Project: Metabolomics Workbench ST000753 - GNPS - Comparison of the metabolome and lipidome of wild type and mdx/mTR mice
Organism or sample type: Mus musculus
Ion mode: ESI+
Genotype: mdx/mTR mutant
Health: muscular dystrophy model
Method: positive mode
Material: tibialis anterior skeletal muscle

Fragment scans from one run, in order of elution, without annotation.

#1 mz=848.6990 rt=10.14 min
263.236/4
547.472/16
548.476/43
549.482/65
550.490/77
551.494/76
552.504/4
553.508/5
573.487/26
574.491/79
575.495/100
576.506/86
577.509/93
578.523/4
579.526/4
601.519/8
602.523/30
603.526/40
813.722/6
831.735/36
846.053/5

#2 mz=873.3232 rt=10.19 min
263.237/4
573.487/54
574.491/18
575.501/100
576.506/34
577.518/14
578.521/5
599.502/62
600.507/21
601.517/46
602.522/16
855.743/25
856.746/16

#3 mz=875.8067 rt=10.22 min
573.485/4
574.491/18
575.499/63
576.505/100
577.511/73
578.517/73
579.525/16
580.528/12
599.505/4
600.506/23
601.513/55
602.517/67
603.528/29
604.534/37
840.744/7
858.755/62
872.989/4

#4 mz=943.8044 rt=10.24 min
88.113/100
89.071/5
89.116/10
325.210/5
639.498/9
641.509/6
661.423/5
663.446/6
877.726/5
926.776/8

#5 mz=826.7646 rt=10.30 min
524.474/2
525.480/5
526.479/6
527.494/2
549.484/1
550.490/7
551.493/16
552.498/26
553.503/21
554.513/7
555.514/6
578.517/2
579.524/5
580.526/5
581.537/6
826.766/100

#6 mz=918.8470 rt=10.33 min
88.113/43
612.887/2
613.894/26
614.898/7
918.846/100

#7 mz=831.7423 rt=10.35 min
263.235/2
501.464/2
549.488/17
549.742/2
551.505/30
574.504/2
575.501/51
577.515/17
603.544/3
813.731/2
831.734/100

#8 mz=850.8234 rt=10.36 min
549.486/12
550.489/29
551.496/41
552.505/41
553.508/43
575.502/31
576.505/88
577.508/100
578.520/25
579.524/29
604.536/6
605.540/8
833.746/7

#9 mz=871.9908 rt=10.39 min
573.468/14
573.482/26
573.509/5
574.491/100
574.517/9
575.494/49
576.515/59
589.545/19
591.517/19
598.499/10
599.485/45
599.511/19
600.505/53
600.536/29
601.512/29
601.535/14
601.547/10
603.553/5
784.572/11
853.784/23
854.736/60
855.744/11

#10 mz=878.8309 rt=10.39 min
575.500/6
576.503/33
577.508/71
578.514/100
579.520/97
580.529/62
581.531/36
602.521/18
603.527/47
604.529/79
605.536/62
606.544/12
607.551/8
861.773/32
875.991/4

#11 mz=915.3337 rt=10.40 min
609.867/8
610.873/61
611.880/62
612.885/44
613.892/18
614.894/3
915.333/100

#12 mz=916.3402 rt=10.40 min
610.873/12
611.878/76
612.885/72
613.891/38
614.894/5
916.339/100

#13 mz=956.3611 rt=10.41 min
59.063/3
74.097/3
575.513/1
602.511/2
603.522/3
609.870/1
611.530/1
626.513/2
635.535/1
651.527/3
652.522/1
655.552/1
673.514/1
939.814/4
950.829/2
953.301/1
956.355/100

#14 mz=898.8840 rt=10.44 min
551.499/17
577.518/11
599.501/74
601.516/100
603.529/10
625.518/13
863.757/4
881.757/41

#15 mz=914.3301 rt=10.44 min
601.515/5
608.862/3
609.863/27
610.871/31
611.877/24
612.883/13
613.884/8
615.532/6
617.548/5
897.783/2
914.326/100

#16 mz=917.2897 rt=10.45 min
611.878/12
612.885/100
613.891/63
614.892/7

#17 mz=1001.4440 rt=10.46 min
58.067/3
88.115/3
101.105/2
102.126/39
118.083/5
119.028/21
217.191/5
447.116/9
575.475/11
576.511/5
577.498/5
601.497/8
655.570/9
656.574/37
855.732/3
867.710/3
905.763/7
907.786/13
919.266/17
919.766/53
919.805/27
920.610/7
933.800/14
966.687/14
984.783/4
1001.457/100

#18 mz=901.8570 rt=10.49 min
552.505/5
577.519/16
578.522/28
599.503/9
600.507/18
601.519/61
602.522/100
603.534/37
604.538/66
606.552/8
627.535/9
628.539/20
866.765/6
884.778/41

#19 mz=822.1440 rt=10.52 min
523.484/89
547.462/9
548.505/5
549.488/100
550.496/5
550.516/5
551.502/46
577.535/5
786.762/5

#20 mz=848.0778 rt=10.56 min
547.472/47
548.487/46
549.485/7
549.498/13
550.482/22
550.509/46
550.550/7
573.471/4
573.500/26
574.484/35
575.504/100
576.503/68
576.533/7
577.504/18
577.527/33
602.513/17
604.533/5
789.641/5
812.834/19
829.799/8
830.833/4

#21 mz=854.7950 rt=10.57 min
551.495/2
552.501/5
553.507/9
554.511/10
555.518/5
578.519/7
579.523/18
580.525/27
581.533/16
837.773/2
854.798/100

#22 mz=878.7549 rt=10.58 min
575.502/7
576.506/22
577.515/62
578.520/100
579.523/98
580.535/15
581.539/14
603.534/32
604.536/78
605.539/84
606.553/6
607.555/8
861.781/15
875.995/5

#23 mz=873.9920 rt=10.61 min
573.486/28
574.487/63
575.501/63
576.507/100
577.524/10
578.515/4
591.530/10
599.501/22
600.508/39
601.518/29
602.522/64
603.540/7
838.714/4
856.745/40

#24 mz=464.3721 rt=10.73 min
74.098/100
102.132/6
282.058/8
447.126/12

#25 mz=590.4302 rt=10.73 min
71.090/1
133.084/2
135.082/1
149.097/1
165.086/1
177.109/1
209.119/1
247.211/1
265.160/1
273.213/1
291.228/5
317.240/1
335.254/3
447.248/3
573.385/7
573.412/16
590.426/100

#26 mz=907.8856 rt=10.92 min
59.063/4
552.504/4
577.512/15
578.521/22
579.533/9
580.534/15
605.550/50
606.552/100
607.565/26
608.567/53
633.580/21
634.584/48

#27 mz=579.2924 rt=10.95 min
301.140/100
579.290/21

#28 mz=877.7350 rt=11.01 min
576.506/8
577.516/52
578.520/100
580.535/5
603.538/27
604.537/64

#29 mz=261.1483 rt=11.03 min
98.978/69
99.977/25
140.003/35
142.036/59
158.985/37
159.028/100
160.033/13

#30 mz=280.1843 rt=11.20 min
121.028/4
149.023/100
150.026/100
205.085/7
206.089/20

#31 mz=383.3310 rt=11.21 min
301.140/98
383.332/100

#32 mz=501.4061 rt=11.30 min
59.062/1
59.067/1
88.112/13
90.907/1
102.124/1
102.130/7
103.128/1
111.090/3
116.142/1
223.085/1
232.979/1
301.146/4
317.108/1
343.117/1
343.130/1
358.154/4
371.158/1
413.305/1
440.976/3
441.289/2
457.093/3
466.276/2
466.434/7
484.347/2
501.408/100

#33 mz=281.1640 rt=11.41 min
149.022/62
150.026/80
151.027/100
206.089/8
207.090/22
281.164/30

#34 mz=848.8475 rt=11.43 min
505.497/6
519.513/8
521.517/3
533.529/12
549.486/40
549.562/10
551.503/18
563.576/4
575.501/70
575.576/18
576.509/3
577.517/33
577.591/54
589.587/6
591.611/5
603.534/8
831.842/6
848.839/100

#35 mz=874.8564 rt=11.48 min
533.529/4
575.504/100
577.515/52
601.515/62
603.533/28
603.607/18
857.759/11
857.908/4

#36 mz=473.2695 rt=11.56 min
59.061/10
88.111/6
195.113/2
301.138/6
413.268/39
414.275/4
415.259/5
473.263/100

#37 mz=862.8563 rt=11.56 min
519.512/4
533.530/13
535.547/2
547.541/3
561.562/2
563.578/10
575.572/4
577.593/3
589.594/14
591.608/43
603.606/3
605.628/2
845.843/4
862.859/100

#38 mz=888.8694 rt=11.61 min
533.528/6
545.526/2
547.546/3
559.542/2
561.559/4
589.521/2
589.591/12
591.608/3
603.607/2
617.624/33
871.881/7
888.874/100

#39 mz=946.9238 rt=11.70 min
575.502/3
577.530/2
599.508/1
601.519/5
603.528/3
617.580/1
619.604/24
645.609/4
647.632/33
649.648/14
659.589/3
673.649/20
675.660/4
886.790/1
893.931/2
897.947/2
911.955/2
929.898/11
929.969/6
946.915/100

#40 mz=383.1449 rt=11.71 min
301.140/100
383.145/10
